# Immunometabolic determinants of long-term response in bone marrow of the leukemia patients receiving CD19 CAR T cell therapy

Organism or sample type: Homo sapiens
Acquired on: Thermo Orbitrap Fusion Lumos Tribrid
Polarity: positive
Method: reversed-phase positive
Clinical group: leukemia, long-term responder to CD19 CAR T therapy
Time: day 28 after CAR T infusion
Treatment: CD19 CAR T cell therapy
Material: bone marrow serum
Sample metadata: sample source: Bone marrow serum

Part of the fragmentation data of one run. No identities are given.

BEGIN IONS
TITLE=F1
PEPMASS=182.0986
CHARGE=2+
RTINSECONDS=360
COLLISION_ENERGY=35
229.1034 6
211.0926 9
204.1080 5
186.0973 19
184.0816 11
182.0973 100
173.0919 7
168.5918 12
158.9764 14
144.0502 5
140.9658 9
139.9818 8
130.9815 30
126.0910 72
116.9658 18
113.9634 8
112.9709 7
98.9553 7
98.0962 5
80.9448 7
69.0332 11
58.0649 4
END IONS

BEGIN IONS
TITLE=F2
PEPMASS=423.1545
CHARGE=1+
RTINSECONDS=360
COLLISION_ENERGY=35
403.1450 4
271.0562 25
253.0457 73
251.0500 23
235.0355 4
233.0394 6
126.0909 100
END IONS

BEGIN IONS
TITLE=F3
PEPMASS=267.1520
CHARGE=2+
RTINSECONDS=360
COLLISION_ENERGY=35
279.0453 5
229.1032 5
227.0703 6
211.0926 6
182.5983 21
182.0973 100
173.0919 5
168.5918 6
126.0910 23
END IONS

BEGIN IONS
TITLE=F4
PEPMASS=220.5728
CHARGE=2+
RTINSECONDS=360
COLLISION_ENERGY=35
200.0699 18
199.5730 7
199.0285 28
196.9393 11
196.9035 10
190.0564 17
188.0009 6
184.0063 15
181.0180 12
177.5588 19
176.0653 28
175.5613 6
175.0028 8
171.0548 9
168.5533 12
162.0495 9
157.9894 13
156.5534 17
147.5482 9
135.5301 9
126.0909 100
69.0332 6
END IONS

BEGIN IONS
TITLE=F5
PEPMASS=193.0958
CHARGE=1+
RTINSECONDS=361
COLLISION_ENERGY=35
124.8677 91
115.1473 85
100.9308 98
63.9244 100
46.9900 100
END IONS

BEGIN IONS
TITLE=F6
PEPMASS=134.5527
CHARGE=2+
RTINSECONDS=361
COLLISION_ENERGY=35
199.5365 23
178.2849 31
132.0488 56
126.0909 49
124.0391 32
123.0438 85
117.9922 24
114.0384 33
107.0851 62
107.0488 29
106.0646 24
96.0439 49
95.0487 36
93.0695 48
91.0538 61
79.0539 100
73.0645 27
71.0288 56
59.0674 44
59.0490 23
56.9645 82
45.0333 84
END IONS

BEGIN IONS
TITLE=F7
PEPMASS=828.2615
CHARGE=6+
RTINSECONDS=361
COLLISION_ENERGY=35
993.5071 2
936.4748 2
935.9731 2
831.4048 3
830.9036 3
828.2556 100
826.6826 2
826.4324 2
825.4227 2
825.2546 3
825.0869 2
774.3981 2
774.1476 2
773.8967 2
773.6451 2
313.1873 1
244.1291 2
240.1344 2
226.1188 4
213.0868 2
183.1492 1
129.1021 16
END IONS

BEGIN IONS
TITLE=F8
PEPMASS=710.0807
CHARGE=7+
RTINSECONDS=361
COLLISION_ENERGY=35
831.9051 4
831.4034 7
830.9028 7
811.0819 6
810.9148 8
810.7480 11
810.5803 10
810.4133 6
810.2454 4
774.1447 3
710.0764 100
707.6453 6
707.5043 8
707.3608 7
661.7452 4
661.5452 6
661.3448 4
656.1464 4
655.9467 7
655.7454 7
129.1017 16
106.0494 7
END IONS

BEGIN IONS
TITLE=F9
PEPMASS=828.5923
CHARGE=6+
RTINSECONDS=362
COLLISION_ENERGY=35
950.8160 4
936.4726 5
935.9740 3
907.8014 4
831.4048 5
830.9034 6
828.5899 100
826.6805 5
825.5884 3
825.4169 4
825.0858 4
819.4304 4
810.7492 4
774.1462 6
773.8964 7
244.1287 4
240.1338 5
226.1182 7
213.0861 4
183.1487 4
178.2905 9
129.1017 32
END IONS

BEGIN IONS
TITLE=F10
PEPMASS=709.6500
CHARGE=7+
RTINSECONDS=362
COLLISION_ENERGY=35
831.9061 19
831.4060 48
830.9036 45
811.2503 19
810.9166 43
810.7474 39
810.5807 81
810.4128 54
709.6459 61
707.7873 23
707.6461 22
707.5043 24
707.3604 50
707.2164 31
661.7457 28
661.3448 43
655.9471 36
655.7450 32
635.3232 23
226.1183 23
129.1017 100
106.0494 45
END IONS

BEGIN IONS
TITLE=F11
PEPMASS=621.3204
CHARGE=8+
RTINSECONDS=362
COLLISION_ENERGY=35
778.3815 13
695.5000 15
695.3565 36
695.2141 81
695.0712 100
694.9273 67
694.7842 82
694.6400 17
661.3447 13
656.1462 14
655.9468 18
655.7462 18
655.5461 17
621.3199 26
619.5681 14
619.4416 15
619.3161 42
619.1924 68
619.0670 48
618.9417 33
129.1020 26
106.0496 31
END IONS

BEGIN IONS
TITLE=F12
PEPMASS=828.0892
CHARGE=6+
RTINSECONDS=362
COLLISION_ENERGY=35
950.8165 1
950.4803 1
936.4702 1
935.9728 1
876.4030 1
831.4049 3
830.9025 3
828.0884 100
826.4321 2
825.4184 2
825.2507 2
825.0834 2
819.9369 1
810.7505 2
774.1483 1
773.6441 2
244.1284 1
240.1333 1
226.1182 2
213.0858 1
178.2852 1
129.1017 12
END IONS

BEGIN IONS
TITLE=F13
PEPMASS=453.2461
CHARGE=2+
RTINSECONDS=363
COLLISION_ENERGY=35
646.3330 14
645.3304 41
574.2934 13
453.2454 18
446.2539 5
445.2514 23
332.1967 5
262.1628 5
261.1595 31
234.1680 8
233.1648 63
175.1189 10
158.0922 6
129.1021 4
121.0839 7
120.0806 100
86.0963 35
END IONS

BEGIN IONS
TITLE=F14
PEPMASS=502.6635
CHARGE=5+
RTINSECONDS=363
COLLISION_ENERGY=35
716.2913 16
599.3390 25
599.0056 27
598.6711 31
596.5671 26
596.3166 72
596.0659 65
595.8153 60
585.2504 35
575.6600 24
575.3259 30
574.9912 33
532.3107 15
531.9778 24
502.6620 88
499.6623 13
499.2608 21
226.1182 18
213.0862 15
178.2872 18
130.0494 15
129.1017 100
END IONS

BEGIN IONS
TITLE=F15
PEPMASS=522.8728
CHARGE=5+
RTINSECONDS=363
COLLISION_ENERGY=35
747.3950 11
747.0620 14
716.2920 17
633.0217 15
632.6879 31
632.3538 22
621.8299 18
621.5784 43
621.3278 45
621.0774 27
609.3433 25
609.0088 22
608.6741 25
585.2510 41
565.9944 16
565.6597 17
522.8717 100
519.6702 18
519.4709 20
226.1181 15
213.0862 13
129.1017 79
END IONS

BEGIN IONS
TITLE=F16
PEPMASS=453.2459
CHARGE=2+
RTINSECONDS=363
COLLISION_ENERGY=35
646.3326 15
645.3296 34
575.2952 5
574.2925 11
453.2447 11
446.2537 5
445.2507 19
332.1964 5
262.1625 5
261.1593 25
234.1680 10
233.1645 53
175.1187 10
158.0921 5
129.1019 4
121.0838 10
120.0805 100
86.0962 32
END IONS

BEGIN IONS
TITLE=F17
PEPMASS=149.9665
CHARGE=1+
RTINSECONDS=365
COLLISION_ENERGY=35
146.8703 27
132.0805 34
122.0188 70
114.9780 29
108.0803 100
99.0029 90
97.0073 49
95.0491 32
91.0538 52
81.0695 31
78.9967 54
74.9269 28
67.9560 27
67.9346 42
66.0416 45
60.9863 45
56.9646 42
45.0333 69
43.0177 40
42.0337 66
END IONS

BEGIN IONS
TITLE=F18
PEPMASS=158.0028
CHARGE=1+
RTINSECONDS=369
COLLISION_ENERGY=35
125.0020 23
106.9915 54
97.0072 86
80.9447 7
78.9967 100
75.9351 6
60.9862 23
43.0177 4
42.0336 5
END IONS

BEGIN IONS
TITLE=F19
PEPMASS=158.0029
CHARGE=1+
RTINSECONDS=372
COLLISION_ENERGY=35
125.0021 19
116.9660 4
106.9915 48
97.0072 84
95.0852 4
80.9447 5
78.9967 100
75.9351 7
63.0019 5
60.9862 20
56.9645 4
END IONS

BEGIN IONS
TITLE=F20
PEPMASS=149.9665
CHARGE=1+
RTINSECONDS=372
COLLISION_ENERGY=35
132.0802 50
122.0190 99
108.0806 72
107.0726 60
99.0030 80
97.0072 36
91.0539 73
88.8955 30
79.0539 46
78.9967 100
75.0924 36
70.0646 35
67.9346 55
66.0418 36
60.9863 29
45.0334 52
42.0337 86
END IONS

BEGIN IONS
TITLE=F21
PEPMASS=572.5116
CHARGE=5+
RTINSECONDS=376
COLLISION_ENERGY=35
813.9327 13
813.4319 19
812.9308 20
764.8992 15
764.3981 49
763.8979 87
763.3967 100
715.3712 15
714.8701 18
627.3387 16
627.0049 14
626.6705 19
608.3315 14
607.9982 25
607.6641 27
509.6010 22
509.2671 26
456.2514 14
228.1341 15
201.1232 23
173.1283 34
169.1333 21
END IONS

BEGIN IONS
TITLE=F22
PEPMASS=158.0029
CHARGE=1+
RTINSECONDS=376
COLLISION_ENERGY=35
125.0021 23
106.9916 51
97.0072 88
80.9447 5
78.9967 100
75.9351 8
63.0019 5
60.9862 19
END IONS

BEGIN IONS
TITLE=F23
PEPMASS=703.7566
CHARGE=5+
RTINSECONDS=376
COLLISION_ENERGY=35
1216.6462 23
954.8472 28
954.5156 33
954.1818 52
953.8475 61
953.5138 34
940.0033 28
939.5015 25
911.9934 25
911.4931 43
910.9907 26
764.3980 25
763.8983 34
763.3971 45
715.6384 21
292.1029 29
274.0919 100
204.0864 46
201.1231 27
186.0761 30
173.1283 33
126.0547 27
END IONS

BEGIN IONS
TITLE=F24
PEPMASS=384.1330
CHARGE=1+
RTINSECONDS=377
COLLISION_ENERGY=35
384.1322 100
314.8024 2
292.4342 3
178.2889 4
117.3430 2
106.9239 3
90.1381 2
81.4629 3
75.8553 2
67.1857 2
54.4981 3
54.4911 3
END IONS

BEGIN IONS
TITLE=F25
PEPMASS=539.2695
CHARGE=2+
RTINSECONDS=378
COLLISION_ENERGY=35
758.4141 11
646.3329 13
645.3303 53
575.2960 6
574.2935 32
539.2690 10
504.2444 8
453.2453 10
445.2511 27
433.2072 10
405.2125 5
388.2299 5
387.2019 4
320.1237 26
274.1182 5
233.1645 7
175.1186 10
129.1019 5
127.0498 5
121.0836 5
120.0804 100
86.0961 11
END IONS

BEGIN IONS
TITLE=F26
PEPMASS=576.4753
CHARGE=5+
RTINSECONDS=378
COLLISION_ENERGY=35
829.3934 9
828.7251 10
821.3806 8
766.7059 15
695.3315 9
658.8121 9
658.5628 33
658.3120 62
658.0620 77
657.8100 61
655.3868 10
653.5582 12
576.4738 100
572.4720 11
249.1224 23
222.1313 13
221.1278 75
187.0705 14
159.0756 10
145.0600 8
129.1016 30
120.0802 35
END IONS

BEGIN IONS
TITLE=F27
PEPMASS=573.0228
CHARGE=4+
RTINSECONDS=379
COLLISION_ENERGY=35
794.4005 37
764.3967 43
763.8972 81
763.3954 89
703.8133 30
662.7960 45
662.2947 37
608.3304 46
564.5188 33
564.2665 33
531.2476 38
457.7138 55
422.1953 42
322.1560 34
201.1227 30
173.1281 45
173.0915 70
149.6221 34
149.6118 46
149.6018 29
129.1017 31
120.0803 100
END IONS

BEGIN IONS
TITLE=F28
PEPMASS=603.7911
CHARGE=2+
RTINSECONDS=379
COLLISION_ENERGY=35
759.4172 9
758.4142 30
646.3334 24
645.3306 100
615.2766 7
603.7910 63
575.2964 9
574.2937 41
562.2503 12
544.2398 14
446.2542 8
445.2515 43
431.1558 15
421.1718 8
403.1610 16
302.0983 15
284.0876 22
235.1077 8
175.1188 14
169.0606 12
120.0806 63
88.0391 7
END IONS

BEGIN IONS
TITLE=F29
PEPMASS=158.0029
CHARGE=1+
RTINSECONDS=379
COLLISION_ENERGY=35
125.0021 25
106.9915 52
97.0072 87
95.0851 5
78.9967 100
75.9350 7
63.0019 5
60.9862 21
56.9645 5
END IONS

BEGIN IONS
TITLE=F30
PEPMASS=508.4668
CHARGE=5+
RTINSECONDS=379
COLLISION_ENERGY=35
959.0014 13
949.9952 14
694.3589 18
694.0245 26
693.6903 20
688.3549 16
688.0208 22
687.6867 14
684.6932 12
640.0045 23
639.6703 38
639.3359 32
634.0010 16
633.6670 26
633.3328 23
460.2510 41
348.1696 14
347.1669 100
232.1403 49
230.6294 12
136.0755 100
129.1020 28
END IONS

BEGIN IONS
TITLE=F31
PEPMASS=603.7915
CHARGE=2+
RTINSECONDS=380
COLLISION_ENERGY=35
759.4163 38
758.4128 15
647.3352 29
646.3325 99
645.3293 89
605.2933 25
575.2958 33
574.2929 42
545.2422 13
544.2386 13
446.2531 30
445.2504 50
431.1551 14
421.1709 13
403.1598 22
302.0975 19
284.0867 30
175.1183 21
169.0602 19
121.0836 19
120.0803 100
88.0389 14
END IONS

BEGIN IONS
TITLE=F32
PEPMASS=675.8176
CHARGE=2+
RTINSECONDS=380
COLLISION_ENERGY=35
1077.5297 7
906.4849 6
905.4815 14
759.4167 8
758.4141 25
706.3029 7
675.8168 100
667.3130 4
666.8120 6
646.3332 10
645.3302 43
593.2188 5
574.2933 18
446.1512 7
445.2510 21
428.1404 6
274.1026 6
187.0709 8
175.1185 9
145.0603 9
120.0803 13
102.0545 9
END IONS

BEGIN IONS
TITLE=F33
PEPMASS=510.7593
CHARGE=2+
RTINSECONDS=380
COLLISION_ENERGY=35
759.4161 6
758.4134 18
646.3329 16
645.3300 56
575.2958 8
574.2931 37
510.7579 6
447.2231 9
446.2537 7
445.2511 38
379.7108 11
376.1861 25
264.1056 6
263.1022 54
236.1107 9
235.1075 100
175.1187 13
175.0864 9
158.0921 5
157.1333 6
120.0805 22
86.0962 33
END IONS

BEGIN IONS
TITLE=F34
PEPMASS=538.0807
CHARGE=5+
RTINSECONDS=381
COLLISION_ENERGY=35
743.3828 27
743.0485 37
742.7136 27
737.3793 16
737.0452 27
736.7106 19
689.0279 39
688.6937 55
688.3594 48
683.0245 15
682.6902 23
682.3558 20
659.6836 15
659.3489 15
538.0806 34
460.2512 49
347.1671 93
232.1404 55
230.6296 13
136.0755 100
129.1021 24
120.0806 19
END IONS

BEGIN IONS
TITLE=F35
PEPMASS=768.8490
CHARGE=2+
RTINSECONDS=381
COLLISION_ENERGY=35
1078.5330 4
1077.5304 14
1020.5096 4
906.4860 3
905.4823 12
892.3666 4
768.8495 100
760.3459 4
759.8446 9
758.4149 14
675.8178 7
646.3342 3
645.3311 22
574.2940 10
460.1676 4
445.2518 15
274.1032 4
187.0713 9
175.1189 6
159.0762 3
141.0657 4
120.0806 6
END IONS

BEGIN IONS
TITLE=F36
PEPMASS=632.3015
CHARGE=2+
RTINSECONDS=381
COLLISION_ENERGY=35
906.4823 5
905.4813 7
759.4163 9
758.4142 25
646.3340 15
645.3301 53
632.3008 100
623.2960 7
619.2711 7
574.2931 22
506.1866 6
445.2508 25
359.1190 8
187.0708 13
175.1184 11
159.0758 12
149.6266 8
149.6166 13
149.6063 10
149.5966 6
141.0652 11
120.0802 20
END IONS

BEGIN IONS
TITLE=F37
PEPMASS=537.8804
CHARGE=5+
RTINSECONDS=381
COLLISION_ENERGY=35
743.3823 25
743.0478 38
742.7133 26
737.3790 15
737.0435 23
736.7101 18
689.0275 28
688.6936 73
688.3589 46
682.6906 21
682.3554 17
659.6836 16
550.5391 16
537.8804 23
460.2513 52
348.1702 13
347.1670 95
232.1404 53
230.6295 13
136.0755 100
129.1020 24
120.0805 21
END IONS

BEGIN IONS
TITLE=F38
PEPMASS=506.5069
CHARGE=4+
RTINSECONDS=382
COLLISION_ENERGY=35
716.2913 16
654.8646 11
654.3630 12
632.3257 10
631.9905 8
619.8470 8
619.3460 17
618.8447 21
609.8389 7
586.2535 11
585.2508 29
554.8245 10
554.3231 15
506.5061 100
502.5047 6
502.0038 9
244.1284 9
240.1336 10
226.1180 15
215.1381 10
213.0862 8
129.1015 62
END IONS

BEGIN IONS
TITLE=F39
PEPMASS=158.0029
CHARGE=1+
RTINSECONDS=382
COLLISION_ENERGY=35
125.0021 20
106.9915 46
97.0072 87
95.0852 9
93.9456 4
80.9447 5
78.9967 100
75.9351 6
63.0018 5
60.9862 23
56.9645 4
END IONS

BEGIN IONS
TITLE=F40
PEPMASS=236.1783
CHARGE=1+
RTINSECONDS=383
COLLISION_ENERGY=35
87.0994 55
86.0961 100
58.0649 5
END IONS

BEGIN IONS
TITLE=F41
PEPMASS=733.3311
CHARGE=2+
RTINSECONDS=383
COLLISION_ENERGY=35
1078.5333 12
1077.5308 25
906.4855 11
905.4824 25
821.3305 11
759.4173 11
758.4146 37
733.3312 100
724.8274 10
724.3259 12
708.2465 8
646.3339 13
645.3311 59
632.3020 11
574.2941 28
445.2517 35
389.1304 11
242.0772 18
187.0712 15
185.0557 19
175.1189 14
120.0806 15
END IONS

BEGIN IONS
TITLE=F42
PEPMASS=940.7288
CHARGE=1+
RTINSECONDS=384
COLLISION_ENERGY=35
844.3586 78
818.8832 87
721.6296 98
662.2134 79
371.6894 88
357.0836 80
335.7541 97
332.3195 100
282.0964 83
279.0520 74
232.7988 79
90.8692 77
END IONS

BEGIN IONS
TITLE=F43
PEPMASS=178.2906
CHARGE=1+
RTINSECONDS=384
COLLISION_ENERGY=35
122.0959 41
107.0726 64
97.8812 46
84.9595 47
80.9448 38
68.9424 66
63.9421 72
55.9342 100
45.0334 44
43.0177 37
END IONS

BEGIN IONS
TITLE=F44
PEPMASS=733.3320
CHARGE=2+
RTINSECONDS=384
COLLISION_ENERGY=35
1078.5333 50
906.4857 47
905.4831 22
759.4172 65
758.4147 44
734.8342 57
725.3293 22
724.8273 40
647.3360 22
646.3334 85
645.3307 100
632.8027 30
575.2964 35
574.2935 48
446.2538 34
445.2512 72
389.1295 23
242.0768 40
187.0709 44
185.0552 50
175.1186 37
120.0803 42
END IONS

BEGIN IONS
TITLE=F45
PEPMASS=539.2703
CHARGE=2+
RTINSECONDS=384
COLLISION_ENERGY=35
759.4174 11
758.4133 31
646.3334 13
645.3302 64
574.2928 35
539.2688 72
445.2509 40
433.2065 9
405.2127 15
320.1236 23
292.1290 31
257.1613 15
241.1180 9
235.1074 17
175.1186 18
173.0553 13
149.6271 11
149.6170 21
149.6069 18
149.5974 10
120.0803 100
86.0961 16
END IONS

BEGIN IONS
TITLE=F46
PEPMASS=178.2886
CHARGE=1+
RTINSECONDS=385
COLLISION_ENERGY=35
122.0960 33
116.9660 32
114.9709 32
106.9170 33
103.9550 34
91.0538 37
84.9594 43
80.9451 34
73.0282 72
68.9425 35
63.9421 72
63.9151 29
56.9346 35
55.9341 100
50.9789 28
45.0334 37
43.0177 37
END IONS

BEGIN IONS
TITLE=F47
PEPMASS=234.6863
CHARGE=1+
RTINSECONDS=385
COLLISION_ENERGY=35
86.0961 100
END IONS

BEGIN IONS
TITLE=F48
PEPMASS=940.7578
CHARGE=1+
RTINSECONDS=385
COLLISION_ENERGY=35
650.9894 82
614.6982 100
538.5077 77
450.3748 98
300.3640 88
265.0994 77
198.2425 88
127.9728 75
END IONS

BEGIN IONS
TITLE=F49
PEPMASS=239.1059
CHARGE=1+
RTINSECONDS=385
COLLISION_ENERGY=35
191.8271 37
146.0080 39
87.9190 36
87.0995 48
77.9965 39
45.0333 100
END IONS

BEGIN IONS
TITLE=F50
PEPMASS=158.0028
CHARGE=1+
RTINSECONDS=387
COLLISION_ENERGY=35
125.0021 17
106.9916 53
97.0072 83
95.0851 5
78.9967 100
75.9351 7
63.0019 4
60.9862 23
56.9645 5
END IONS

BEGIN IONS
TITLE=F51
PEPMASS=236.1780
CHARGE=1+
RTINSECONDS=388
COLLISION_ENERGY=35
87.0994 55
86.0961 100
58.0648 5
END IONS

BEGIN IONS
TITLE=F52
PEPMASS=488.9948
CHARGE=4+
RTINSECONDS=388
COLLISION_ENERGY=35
747.8598 17
747.3566 28
738.3540 16
666.3272 32
665.8257 47
657.3223 29
656.8195 34
645.3289 14
574.2922 15
461.2535 15
460.2499 55
445.2509 27
348.1684 14
347.1661 90
232.1398 61
230.6288 13
175.1184 14
149.6298 17
149.6201 30
149.6097 34
149.5999 20
136.0751 100
END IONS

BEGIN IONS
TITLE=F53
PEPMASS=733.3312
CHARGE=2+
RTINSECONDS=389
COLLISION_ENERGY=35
1078.5323 6
1077.5303 13
1020.5096 4
906.4856 6
905.4814 14
821.3301 4
759.4171 4
758.4139 17
733.3301 100
724.8265 4
724.3240 7
646.3326 6
645.3301 29
632.3005 5
574.2932 13
445.2507 16
389.1295 5
242.0765 9
187.0707 8
185.0551 6
175.1184 7
120.0802 8
END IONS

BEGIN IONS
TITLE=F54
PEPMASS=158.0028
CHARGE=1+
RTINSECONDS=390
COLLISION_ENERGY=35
125.0021 23
106.9915 49
97.0072 79
80.9446 6
78.9967 100
75.9351 9
63.0019 5
60.9862 25
56.9645 4
END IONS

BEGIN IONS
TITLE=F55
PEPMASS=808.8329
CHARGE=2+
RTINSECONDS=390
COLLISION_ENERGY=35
1078.5322 3
1077.5298 14
1020.5090 3
905.4819 12
874.3563 3
808.8320 100
799.8271 4
761.2727 3
760.3452 5
759.8437 16
758.4144 12
645.3307 19
574.2938 10
540.1333 3
445.2515 13
442.1566 3
428.1409 4
313.1142 3
256.0926 7
242.0771 3
175.1188 5
120.0806 4
END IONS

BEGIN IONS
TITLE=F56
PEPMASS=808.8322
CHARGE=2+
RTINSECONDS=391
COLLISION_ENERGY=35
1079.5358 20
1078.5330 62
1077.5299 26
906.4851 50
905.4827 34
810.3360 38
760.8452 54
760.3440 100
759.4165 37
758.4140 45
646.3336 63
645.3298 76
575.2950 28
574.2929 38
446.2535 24
445.2507 69
313.1135 23
256.0918 46
242.0766 24
178.2884 39
175.1184 37
120.0803 23
END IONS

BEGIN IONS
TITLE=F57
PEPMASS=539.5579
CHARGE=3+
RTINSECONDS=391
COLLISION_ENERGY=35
972.3340 10
874.3548 15
859.2496 24
762.2756 14
761.2728 54
743.2624 11
712.1808 15
646.3330 22
645.3305 83
614.2032 12
575.2960 16
574.2935 58
486.6709 15
446.2540 17
445.2509 100
428.1404 10
388.2299 20
256.0910 10
201.0862 14
175.1187 16
120.0803 43
102.0545 10
END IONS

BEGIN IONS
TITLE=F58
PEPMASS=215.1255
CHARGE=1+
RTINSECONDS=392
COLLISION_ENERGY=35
215.1247 100
109.0641 7
95.0852 11
93.0570 11
81.0697 9
75.0258 8
67.0540 7
55.0539 6
43.0178 13
END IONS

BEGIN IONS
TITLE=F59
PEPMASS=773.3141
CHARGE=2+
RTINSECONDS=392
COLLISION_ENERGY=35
1077.5304 20
1020.5095 7
905.4823 24
803.3196 11
773.3137 100
758.4147 29
724.8271 43
724.3257 99
690.2360 8
646.3339 7
645.3310 50
574.2939 23
543.1678 9
525.1573 7
445.2516 30
371.1194 12
284.0876 7
242.0771 17
214.0820 9
175.1189 12
127.0500 8
120.0806 8
END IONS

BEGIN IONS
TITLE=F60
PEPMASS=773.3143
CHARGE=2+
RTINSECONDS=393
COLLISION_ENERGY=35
1078.5319 17
906.4841 18
905.4819 11
804.3215 8
774.8157 10
759.4163 22
758.4137 17
725.8285 11
725.3272 54
724.8261 100
646.3327 28
645.3300 33
575.2950 11
574.2927 15
446.2533 13
445.2507 24
371.1187 12
242.0765 19
214.0815 10
175.1184 13
127.0497 10
120.0803 11
END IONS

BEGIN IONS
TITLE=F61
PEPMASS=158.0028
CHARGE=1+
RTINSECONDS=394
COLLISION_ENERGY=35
125.0020 23
106.9915 47
97.0072 84
78.9967 100
75.9351 10
63.0018 4
60.9862 20
END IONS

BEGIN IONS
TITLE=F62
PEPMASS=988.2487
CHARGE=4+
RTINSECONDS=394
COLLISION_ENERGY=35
1195.6829 14
1194.6802 23
988.2470 100
920.4385 6
920.1035 7
919.7698 11
897.5131 9
882.7426 15
882.4086 29
882.0751 47
881.7407 31
876.4041 7
843.7328 9
768.4694 8
751.3770 7
737.8819 6
737.3810 7
527.3293 6
272.1708 8
109.8876 6
109.8598 6
109.8320 6
END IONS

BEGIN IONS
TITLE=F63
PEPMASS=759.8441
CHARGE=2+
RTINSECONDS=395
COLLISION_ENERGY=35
1078.5319 14
1077.5297 41
945.3926 14
905.4819 39
874.3560 25
750.8385 18
646.3334 17
645.3306 100
632.3009 13
614.2045 29
596.1942 18
574.2935 49
445.2513 64
442.1566 29
424.1459 15
313.1142 16
295.1038 45
238.0821 52
187.0711 38
175.1188 22
169.0605 15
120.0805 20
END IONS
